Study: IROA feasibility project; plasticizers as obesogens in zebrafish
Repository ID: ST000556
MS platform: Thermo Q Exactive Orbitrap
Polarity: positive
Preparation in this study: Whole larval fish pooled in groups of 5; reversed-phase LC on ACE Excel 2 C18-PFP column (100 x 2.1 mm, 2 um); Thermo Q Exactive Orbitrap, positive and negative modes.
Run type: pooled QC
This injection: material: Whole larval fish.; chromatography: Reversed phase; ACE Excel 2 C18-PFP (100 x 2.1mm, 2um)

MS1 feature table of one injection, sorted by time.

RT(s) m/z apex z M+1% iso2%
1021 105.037 3.3e4 - - -
1021 139.061 3.3e4 - - -
1021 117.066 2.9e5 - - -
1021 177.077 1.4e5 - - -
1021 82.042 1.1e5 - - -
1021 188.093 6.7e4 - - -
1021 76.039 5.3e4 - - -
1021 119.048 4.3e4 - - -
1021 116.037 3.7e4 - - -
1022 150.090 6.7e4 - - -
1022 181.108 6.2e4 - - -
1022 74.060 3.2e5 - - -
1022 162.090 1.6e5 - - -
1022 135.066 1.3e5 - - -
1022 119.060 9.4e4 - - -
1022 146.071 9.2e4 - - -
1022 97.063 8.9e4 - - -
1022 141.079 6.1e4 - - -
1022 233.127 3.8e4 - - -
1022 218.103 3.3e4 - - -
1022 136.050 2.7e5 - - -
1022 138.102 2.3e5 - - -
1022 199.085 1.7e5 - - -
1022 100.052 1.1e5 - - -
1022 71.060 7.9e4 - - -
1022 164.082 4.4e4 - - -
1022 127.082 3.5e4 - - -
1022 152.082 2.6e5 - - -
1022 178.084 1.4e5 - - -
1022 106.040 1.2e5 - - -
1022 150.103 9.0e4 - - -
1022 72.068 6.8e4 - - -
1022 214.109 5.9e4 - - -
1022 131.060 3.2e4 - - -
1023 112.050 1.2e5 - - -
1023 81.065 9.9e4 - - -
1023 139.069 9.6e4 - - -
1023 122.047 2.7e5 - - -
1023 200.093 2.2e5 - - -
1023 166.085 1.8e5 - - -
1023 108.038 1.7e5 - - -
1023 81.025 1.4e5 - - -
1023 194.116 1.1e5 - - -
1023 137.094 8.4e4 - - -
1023 129.066 5.3e4 - - -
1023 117.032 4.8e4 - - -
1023 159.066 2.5e5 - - -
1023 191.092 2.4e5 - - -
1023 161.094 2.0e5 - - -
1023 147.067 1.5e5 - - -
1023 173.082 1.5e5 - - -
1023 97.072 8.0e4 - - -
1023 94.040 6.4e4 - - -
1023 187.098 5.9e4 - - -
1023 183.064 5.3e4 - - -
1023 101.059 5.0e4 - - -
1023 127.050 4.2e4 - - -
1023 164.094 3.9e4 - - -
1023 145.051 3.4e4 - - -
1023 160.062 3.4e4 - - -
1023 109.040 2.1e5 - - -
1023 115.050 1.5e5 - - -
1023 154.061 4.3e4 - - -
1024 215.116 2.6e5 - - -
1024 85.059 1.6e5 - - -
1024 137.058 6.6e4 - - -
1024 178.112 4.7e4 - - -
1024 190.085 3.4e4 - - -
1024 148.074 2.4e5 - - -
1024 176.093 6.4e4 - - -
1024 135.070 4.8e4 - - -
1024 179.031 4.6e4 - - -
1024 120.068 1.1e5 - - -
1024 108.039 2.4e5 - - -
1024 104.037 1.6e5 - - -
1024 85.053 9.2e4 - - -
1024 127.063 4.7e4 - - -
1024 133.024 6.4e4 - - -
1024 167.037 3.8e4 - - -
1024 190.117 3.4e4 - - -
1025 82.042 2.2e5 - - -
1025 168.089 1.4e5 - - -
1025 248.113 8.5e4 - - -
1025 141.066 6.9e4 - - -
1025 181.098 5.0e4 - - -
1025 123.115 8.8e4 - - -
1025 169.098 3.9e4 - - -
1026 135.040 5.0e4 - - -
1026 166.061 2.0e5 - - -
1026 180.089 1.4e5 - - -
1026 225.098 9.5e4 - - -
1026 150.066 2.7e5 - - -
1026 127.069 2.2e5 - - -
1027 166.108 1.3e5 - - -
1027 174.027 5.0e4 - - -
1027 109.065 2.6e5 - - -
1027 123.043 2.0e5 - - -
1027 134.061 1.5e5 - - -
1027 81.025 1.4e5 - - -
1027 99.051 1.3e5 - - -
1027 107.033 1.0e5 - - -
1027 107.054 9.0e4 - - -
1027 95.024 4.1e4 - - -
1027 81.040 1.5e5 - - -
1028 113.066 2.6e5 - - -
1028 125.034 9.5e4 - - -
1028 94.027 7.0e4 - - -
1028 113.060 4.8e4 - - -
1028 214.089 4.0e4 - - -
1028 97.040 1.6e5 - - -
1028 177.102 1.6e5 - - -
1028 207.087 1.1e5 - - -
1028 179.031 3.7e4 - - -
1029 99.044 3.8e4 - - -
1029 93.033 3.4e4 - - -
1029 108.099 1.1e5 - - -
1029 81.065 1.1e5 - - -
1029 141.085 4.6e4 - - -
1029 161.138 1.3e5 - - -
1029 108.040 1.0e5 - - -
1029 81.026 1.0e5 - - -
1029 94.078 6.4e4 - - -
1030 107.090 4.9e4 - - -
1030 151.082 4.1e4 - - -
1030 149.133 1.1e5 - - -
1030 123.116 8.6e4 - - -
1030 149.034 1.5e5 - - -
1030 109.065 9.8e4 - - -
1030 80.033 9.2e4 - - -
1031 178.108 5.7e4 - - -
1031 149.129 1.3e5 - - -
1031 120.090 4.4e4 - - -
1031 176.166 4.0e4 - - -
1031 175.098 1.6e5 - - -
1031 95.050 1.3e5 - - -
1031 120.021 4.5e4 - - -
1032 124.076 2.0e5 - - -
1032 137.086 9.7e4 - - -
1032 118.052 4.1e4 - - -
1033 94.076 8.0e4 - - -
1033 83.056 1.1e5 - - -
1034 134.915 3.6e4 - - -
1034 123.116 7.3e4 - - -
1034 149.133 7.3e4 - - -
1035 81.026 3.6e4 - - -
1036 135.122 1.6e5 - - -
1036 161.138 9.4e4 - - -
1037 149.133 3.5e4 - - -
1038 84.068 2.7e5 - - -
1039 86.024 1.5e5 - - -
1040 85.020 4.8e4 - - -
1041 86.023 2.3e5 - - -
1043 98.047 4.2e4 - - -
1044 81.041 6.1e4 - - -
1044 80.033 3.9e4 - - -
1044 85.035 6.1e4 - - -
1049 70.029 7.9e4 - - -
